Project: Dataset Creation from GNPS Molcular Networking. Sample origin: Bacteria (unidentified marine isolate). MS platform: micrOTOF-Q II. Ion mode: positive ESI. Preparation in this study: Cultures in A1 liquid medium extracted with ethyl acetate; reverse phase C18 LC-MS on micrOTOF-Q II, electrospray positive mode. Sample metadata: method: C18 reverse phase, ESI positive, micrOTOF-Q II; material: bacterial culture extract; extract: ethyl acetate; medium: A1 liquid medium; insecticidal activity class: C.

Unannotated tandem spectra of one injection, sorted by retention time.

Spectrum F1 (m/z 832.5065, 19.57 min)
|n|mz|I|
|:-:|:-:|:-:|
|1|103.047|122|
|2|105.064|903|
|3|106.069|191|
|4|269.233|117|
|5|271.205|117|
|6|275.101|122|
|7|299.247|158|
|8|309.199|120|
|9|319.213|142|
|10|353.202|186|
|11|355.395|122|
|12|360.132|387|
|13|360.264|125|
|14|372.264|206|
|15|384.039|125|
|16|396.281|135|
|17|401.255|122|
|18|409.269|137|
|19|448.249|331|
|20|449.257|158|
|21|459.262|120|
|22|477.187|158|
|23|586.369|730|
|24|587.353|399|
|25|815.475|125|
|26|815.595|150|
|27|816.459|911|
|28|832.502|1000|

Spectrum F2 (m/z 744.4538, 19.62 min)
|n|mz|I|
|:-:|:-:|:-:|
|1|103.052|34|
|2|105.069|283|
|3|106.060|41|
|4|107.043|26|
|5|121.061|133|
|6|133.092|34|
|7|269.133|30|
|8|309.185|40|
|9|313.182|38|
|10|314.140|49|
|11|357.282|33|
|12|360.128|154|
|13|368.278|43|
|14|370.281|54|
|15|388.306|70|
|16|410.288|22|
|17|415.197|21|
|18|426.238|34|
|19|432.271|46|
|20|445.243|26|
|21|489.292|23|
|22|504.253|21|
|23|727.421|402|
|24|728.428|143|
|25|729.413|29|
|26|730.434|23|
|27|742.437|39|
|28|744.451|1000|

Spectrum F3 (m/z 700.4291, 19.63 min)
|n|mz|I|
|:-:|:-:|:-:|
|1|91.048|78|
|2|105.066|362|
|3|121.064|179|
|4|131.073|34|
|5|269.152|61|
|6|270.153|25|
|7|273.098|29|
|8|299.180|32|
|9|313.173|25|
|10|316.116|35|
|11|370.281|27|
|12|395.364|38|
|13|401.220|67|
|14|415.199|25|
|15|432.264|31|
|16|440.266|25|
|17|441.264|27|
|18|445.261|49|
|19|489.276|60|
|20|577.345|25|
|21|579.327|109|
|22|595.370|27|
|23|683.394|509|
|24|684.398|289|
|25|685.405|56|
|26|686.391|33|
|27|698.514|36|
|28|700.424|1000|

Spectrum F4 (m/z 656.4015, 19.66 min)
|n|mz|I|
|:-:|:-:|:-:|
|1|97.032|60|
|2|105.072|409|
|3|109.092|42|
|4|117.070|42|
|5|119.066|43|
|6|121.063|222|
|7|269.152|96|
|8|299.258|458|
|9|300.267|60|
|10|309.182|97|
|11|313.179|72|
|12|317.093|41|
|13|317.266|828|
|14|318.264|140|
|15|353.220|42|
|16|355.256|41|
|17|359.205|54|
|18|445.262|81|
|19|528.345|61|
|20|533.308|54|
|21|535.302|107|
|22|551.318|49|
|23|595.344|42|
|24|601.362|41|
|25|639.368|667|
|26|640.380|309|
|27|641.391|45|
|28|656.400|1000|

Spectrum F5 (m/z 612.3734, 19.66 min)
|n|mz|I|
|:-:|:-:|:-:|
|1|91.050|64|
|2|103.054|257|
|3|105.068|1000|
|4|106.066|83|
|5|119.047|68|
|6|121.069|176|
|7|133.060|100|
|8|269.153|215|
|9|295.181|71|
|10|297.156|59|
|11|299.169|60|
|12|313.176|245|
|13|314.179|80|
|14|339.271|61|
|15|491.278|489|
|16|492.290|232|
|17|507.297|157|
|18|528.364|79|
|19|529.376|63|
|20|552.330|60|
|21|595.348|1000|
|22|596.362|370|
|23|597.357|71|
|24|598.332|60|
|25|609.445|169|
|26|610.205|61|
|27|610.433|183|
|28|612.370|796|

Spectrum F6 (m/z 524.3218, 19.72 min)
|n|mz|I|
|:-:|:-:|:-:|
|1|102.049|95|
|2|105.068|399|
|3|121.060|282|
|4|122.068|107|
|5|133.083|80|
|6|269.145|112|
|7|319.242|117|
|8|336.247|97|
|9|337.250|298|
|10|338.257|199|
|11|352.188|79|
|12|354.265|507|
|13|355.265|656|
|14|356.259|224|
|15|372.258|109|
|16|373.271|133|
|17|403.230|402|
|18|404.234|123|
|19|409.144|77|
|20|443.350|79|
|21|469.327|1000|
|22|470.332|436|
|23|471.318|160|
|24|487.342|314|
|25|488.353|142|
|26|507.292|230|
|27|522.277|83|
|28|524.324|214|

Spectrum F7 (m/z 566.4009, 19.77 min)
|n|mz|I|
|:-:|:-:|:-:|
|1|91.048|65|
|2|105.065|156|
|3|107.089|72|
|4|112.067|67|
|5|125.095|62|
|6|310.230|58|
|7|337.250|88|
|8|338.251|159|
|9|339.258|207|
|10|394.274|97|
|11|396.278|104|
|12|398.290|56|
|13|414.297|342|
|14|415.303|151|
|15|510.356|666|
|16|511.364|351|
|17|512.372|629|
|18|513.370|177|
|19|514.348|81|
|20|528.366|1000|
|21|529.368|505|
|22|530.369|227|
|23|531.377|63|
|24|546.372|209|
|25|547.376|133|
|26|548.390|86|
|27|551.315|71|
|28|564.352|60|

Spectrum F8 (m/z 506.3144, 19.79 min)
|n|mz|I|
|:-:|:-:|:-:|
|1|102.051|69|
|2|120.064|70|
|3|121.078|34|
|4|151.142|25|
|5|274.134|32|
|6|314.096|25|
|7|317.211|33|
|8|334.256|37|
|9|336.261|109|
|10|337.265|38|
|11|352.238|56|
|12|354.262|478|
|13|355.261|209|
|14|378.262|46|
|15|383.294|38|
|16|396.269|1000|
|17|397.269|111|
|18|404.233|48|
|19|410.313|25|
|20|427.312|27|
|21|452.307|27|
|22|469.316|34|
|23|486.181|29|
|24|487.308|35|
|25|488.278|60|
|26|490.313|72|
|27|504.263|35|
|28|504.423|35|

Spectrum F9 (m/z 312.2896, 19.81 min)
|n|mz|I|
|:-:|:-:|:-:|
|1|91.052|409|
|2|95.083|376|
|3|100.071|441|
|4|103.042|376|
|5|111.109|495|
|6|140.063|269|
|7|256.279|183|
|8|267.145|344|
|9|277.248|387|
|10|280.078|151|
|11|293.218|387|
|12|293.278|441|
|13|294.273|1000|
|14|295.013|97|
|15|295.222|452|
|16|295.362|183|
|17|296.052|172|
|18|296.187|581|
|19|296.282|484|
|20|298.084|430|
|21|298.887|151|
|22|309.904|226|
|23|310.095|344|
|24|310.211|452|
|25|312.293|667|

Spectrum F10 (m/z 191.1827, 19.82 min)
|n|mz|I|
|:-:|:-:|:-:|
|1|91.048|979|
|2|93.060|260|
|3|103.049|178|
|4|104.004|249|
|5|104.049|438|
|6|105.067|1000|
|7|107.082|530|
|8|109.099|243|
|9|119.058|313|
|10|133.107|216|

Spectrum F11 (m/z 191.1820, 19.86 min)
|n|mz|I|
|:-:|:-:|:-:|
|1|91.047|792|
|2|92.047|71|
|3|94.069|151|
|4|103.057|151|
|5|104.067|274|
|6|105.070|321|
|7|106.060|198|
|8|107.085|1000|
|9|113.848|38|
|10|115.045|85|
|11|117.062|283|
|12|118.091|203|
|13|119.082|425|
|14|121.105|113|
|15|122.100|198|
|16|132.822|71|
|17|135.119|184|
|18|172.060|208|

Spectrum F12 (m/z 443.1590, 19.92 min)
|n|mz|I|
|:-:|:-:|:-:|
|1|107.079|26|
|2|119.081|48|
|3|120.076|54|
|4|128.046|336|
|5|129.049|66|
|6|130.059|32|
|7|156.044|78|
|8|174.056|108|
|9|257.104|37|
|10|270.114|1000|
|11|271.118|195|
|12|295.228|29|
|13|307.179|26|
|14|308.156|39|
|15|324.252|39|
|16|329.090|40|
|17|352.307|53|
|18|366.283|28|
|19|369.318|99|
|20|370.317|389|
|21|371.331|76|
|22|387.315|135|
|23|388.327|176|
|24|389.340|28|
|25|399.167|46|
|26|426.316|47|
|27|441.278|61|
|28|443.157|731|

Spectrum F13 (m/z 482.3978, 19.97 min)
|n|mz|I|
|:-:|:-:|:-:|
|1|98.093|101|
|2|364.294|14|
|3|380.329|383|
|4|381.335|99|
|5|382.339|30|
|6|482.397|1000|

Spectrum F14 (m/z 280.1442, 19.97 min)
|n|mz|I|
|:-:|:-:|:-:|
|1|92.046|365|
|2|95.082|1000|
|3|120.037|336|
|4|132.087|224|
|5|183.061|411|
|6|225.846|206|
|7|263.163|355|
|8|264.170|346|
|9|266.104|280|

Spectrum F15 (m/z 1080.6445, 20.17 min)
|n|mz|I|
|:-:|:-:|:-:|
|1|299.257|363|
|2|300.261|70|
|3|317.266|41|
|4|379.221|22|
|5|422.266|73|
|6|440.273|1000|
|7|441.276|207|
|8|442.272|35|
|9|658.393|71|
|10|663.357|173|
|11|664.353|49|

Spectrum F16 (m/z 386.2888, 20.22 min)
|n|mz|I|
|:-:|:-:|:-:|
|1|97.078|73|
|2|102.054|224|
|3|105.068|152|
|4|110.063|59|
|5|115.074|60|
|6|120.059|248|
|7|123.159|67|
|8|131.027|71|
|9|135.097|61|
|10|267.227|88|
|11|269.147|64|
|12|273.136|76|
|13|279.215|81|
|14|283.113|69|
|15|283.262|79|
|16|289.089|61|
|17|305.214|59|
|18|310.256|72|
|19|322.284|124|
|20|325.268|77|
|21|335.293|59|
|22|340.323|61|
|23|348.240|72|
|24|352.282|248|
|25|366.232|69|
|26|368.285|1000|
|27|369.307|251|
|28|370.289|345|

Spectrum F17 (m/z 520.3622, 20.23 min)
|n|mz|I|
|:-:|:-:|:-:|
|1|91.053|243|
|2|97.057|132|
|3|102.049|189|
|4|268.172|98|
|5|270.070|300|
|6|271.098|125|
|7|288.079|475|
|8|293.219|104|
|9|330.135|137|
|10|337.253|257|
|11|339.261|275|
|12|340.268|204|
|13|350.251|202|
|14|351.236|107|
|15|353.257|98|
|16|356.253|102|
|17|368.269|295|
|18|370.264|98|
|19|403.231|120|
|20|404.137|221|
|21|418.238|118|
|22|464.313|168|
|23|483.415|102|
|24|484.339|1000|
|25|485.363|270|
|26|502.342|150|
|27|517.365|102|
|28|518.259|125|

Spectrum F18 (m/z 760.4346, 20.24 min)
|n|mz|I|
|:-:|:-:|:-:|
|1|95.084|35|
|2|109.028|26|
|3|109.100|24|
|4|118.083|25|
|5|127.036|27|
|6|127.148|24|
|7|303.209|23|
|8|312.099|25|
|9|337.228|28|
|10|339.248|26|
|11|344.327|33|
|12|355.319|26|
|13|364.254|31|
|14|365.263|39|
|15|370.012|25|
|16|383.275|191|
|17|384.283|37|
|18|401.287|1000|
|19|402.292|372|
|20|404.240|26|
|21|417.215|34|
|22|457.318|35|
|23|480.324|25|
|24|497.343|24|
|25|510.337|28|
|26|563.339|44|
|27|758.371|23|
|28|758.506|34|

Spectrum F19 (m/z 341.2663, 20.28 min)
|n|mz|I|
|:-:|:-:|:-:|
|1|91.051|419|
|2|97.006|177|
|3|105.062|141|
|4|108.035|207|
|5|120.068|187|
|6|126.035|177|
|7|148.888|101|
|8|206.161|182|
|9|261.065|162|
|10|269.232|202|
|11|270.131|167|
|12|277.060|232|
|13|281.168|242|
|14|283.268|247|
|15|295.217|126|
|16|296.292|222|
|17|298.222|394|
|18|303.031|111|
|19|305.137|141|
|20|305.248|273|
|21|307.938|71|
|22|322.270|141|
|23|324.204|576|
|24|325.214|242|
|25|326.310|545|
|26|337.999|71|
|27|338.910|71|
|28|339.235|1000|

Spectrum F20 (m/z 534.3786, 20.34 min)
|n|mz|I|
|:-:|:-:|:-:|
|1|102.046|120|
|2|278.127|78|
|3|284.187|123|
|4|321.248|124|
|5|327.142|87|
|6|339.262|201|
|7|366.255|159|
|8|369.267|78|
|9|380.283|91|
|10|382.281|107|
|11|383.336|221|
|12|384.310|136|
|13|387.289|82|
|14|390.210|87|
|15|394.264|101|
|16|401.335|306|
|17|402.342|88|
|18|414.295|1000|
|19|415.290|321|
|20|431.185|87|
|21|463.283|279|
|22|464.302|123|
|23|481.300|296|
|24|482.292|126|
|25|483.274|126|
|26|498.350|113|
|27|532.140|98|
|28|532.317|97|

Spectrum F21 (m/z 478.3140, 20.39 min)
|n|mz|I|
|:-:|:-:|:-:|
|1|93.066|28|
|2|95.083|26|
|3|105.067|51|
|4|107.086|27|
|5|119.080|26|
|6|321.254|69|
|7|324.253|35|
|8|339.267|119|
|9|340.271|22|
|10|414.299|1000|
|11|415.307|267|
|12|416.305|43|
|13|460.298|31|

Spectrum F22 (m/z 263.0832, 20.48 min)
|n|mz|I|
|:-:|:-:|:-:|
|1|95.076|26|
|2|99.025|30|
|3|104.045|21|
|4|113.044|71|
|5|114.034|52|
|6|115.049|37|
|7|133.071|23|
|8|134.079|21|
|9|140.049|1000|
|10|141.045|85|
|11|154.035|21|
|12|167.062|141|
|13|168.058|23|
|14|185.072|74|
|15|213.060|49|
|16|214.073|21|
|17|263.085|534|

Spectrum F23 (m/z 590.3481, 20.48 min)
|n|mz|I|
|:-:|:-:|:-:|
|1|95.079|37|
|2|105.083|39|
|3|107.044|35|
|4|109.067|26|
|5|122.061|22|
|6|199.190|21|
|7|294.204|22|
|8|338.066|24|
|9|343.125|23|
|10|343.269|22|
|11|348.066|24|
|12|353.209|24|
|13|355.322|25|
|14|364.167|24|
|15|373.252|26|
|16|415.324|57|
|17|416.326|72|
|18|445.289|29|
|19|447.232|29|
|20|449.272|26|
|21|454.293|77|
|22|455.290|33|
|23|456.304|43|
|24|500.266|25|
|25|520.256|24|
|26|556.326|43|
|27|588.331|71|
|28|590.340|1000|

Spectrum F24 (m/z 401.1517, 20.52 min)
|n|mz|I|
|:-:|:-:|:-:|
|1|102.052|190|
|2|109.109|36|
|3|120.065|285|
|4|128.046|252|
|5|146.063|38|
|6|257.117|40|
|7|258.093|26|
|8|265.171|54|
|9|265.249|47|
|10|273.219|25|
|11|277.215|22|
|12|283.261|1000|
|13|284.261|143|
|14|309.247|21|
|15|312.066|21|
|16|338.292|82|
|17|339.308|24|
|18|363.309|36|
|19|365.310|45|
|20|366.298|250|
|21|367.285|22|
|22|383.207|31|
|23|383.329|62|
|24|384.311|302|
|25|385.321|54|
|26|393.404|22|
|27|399.184|34|
|28|399.310|40|

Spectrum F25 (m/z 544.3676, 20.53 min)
|n|mz|I|
|:-:|:-:|:-:|
|1|95.046|33|
|2|105.066|39|
|3|126.036|27|
|4|289.945|28|
|5|292.073|27|
|6|296.236|29|
|7|309.034|28|
|8|320.278|41|
|9|337.249|100|
|10|338.266|73|
|11|341.204|36|
|12|355.262|1000|
|13|356.271|193|
|14|366.288|61|
|15|373.272|188|
|16|374.273|27|
|17|391.270|46|
|18|392.243|33|
|19|408.255|33|
|20|409.291|29|
|21|419.330|54|
|22|426.057|28|
|23|431.252|39|
|24|507.347|64|
|25|510.346|31|
|26|526.376|80|
|27|528.274|28|
|28|542.302|112|

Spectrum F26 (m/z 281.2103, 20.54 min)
|n|mz|I|
|:-:|:-:|:-:|
|1|103.054|448|
|2|105.066|1000|
|3|109.077|336|
|4|113.054|224|
|5|123.957|299|
|6|129.060|318|
|7|135.120|383|
|8|142.089|458|
|9|144.116|318|
|10|249.087|374|
|11|262.105|196|
|12|263.116|327|
|13|279.092|495|

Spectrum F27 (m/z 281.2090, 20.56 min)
|n|mz|I|
|:-:|:-:|:-:|
|1|91.047|709|
|2|95.086|645|
|3|105.066|968|
|4|107.109|81|
|5|109.107|1000|
|6|123.115|791|
|7|130.072|919|
|8|135.094|161|
|9|143.082|855|
|10|249.148|484|
|11|268.125|855|
|12|276.858|226|
|13|279.052|548|
|14|279.156|887|
|15|281.210|774|

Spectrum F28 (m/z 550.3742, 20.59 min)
|n|mz|I|
|:-:|:-:|:-:|
|1|99.046|109|
|2|101.055|120|
|3|105.072|119|
|4|106.051|105|
|5|107.084|124|
|6|293.227|107|
|7|297.210|135|
|8|303.205|154|
|9|321.257|196|
|10|322.250|110|
|11|339.265|202|
|12|340.270|94|
|13|353.169|97|
|14|378.267|186|
|15|381.278|94|
|16|396.253|191|
|17|413.221|97|
|18|414.301|234|
|19|415.316|122|
|20|426.304|396|
|21|427.296|102|
|22|444.303|398|
|23|445.320|99|
|24|497.402|102|
|25|514.356|1000|
|26|515.345|537|
|27|533.368|167|
|28|534.302|142|

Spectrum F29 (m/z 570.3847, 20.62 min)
|n|mz|I|
|:-:|:-:|:-:|
|1|91.053|27|
|2|103.045|31|
|3|121.064|454|
|4|122.063|38|
|5|297.236|32|
|6|325.114|24|
|7|339.273|119|
|8|355.295|23|
|9|357.268|22|
|10|371.247|23|
|11|414.288|114|
|12|415.306|32|
|13|416.289|35|
|14|515.358|20|
|15|534.355|1000|
|16|535.354|283|
|17|536.354|98|
|18|552.365|222|
|19|553.363|34|
|20|554.367|29|
|21|567.335|29|
|22|568.290|29|

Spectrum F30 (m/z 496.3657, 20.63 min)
|n|mz|I|
|:-:|:-:|:-:|
|1|95.081|26|
|2|102.051|25|
|3|105.072|42|
|4|107.086|54|
|5|109.097|28|
|6|119.084|45|
|7|131.079|25|
|8|133.098|22|
|9|295.205|27|
|10|319.238|81|
|11|324.252|57|
|12|331.217|28|
|13|337.252|210|
|14|338.251|113|
|15|355.273|96|
|16|356.255|22|
|17|425.304|1000|
|18|426.307|218|
|19|427.307|34|
|20|443.314|736|
|21|444.323|151|
|22|445.335|33|
|23|466.251|27|
|24|476.234|21|
|25|482.181|20|
|26|494.298|76|
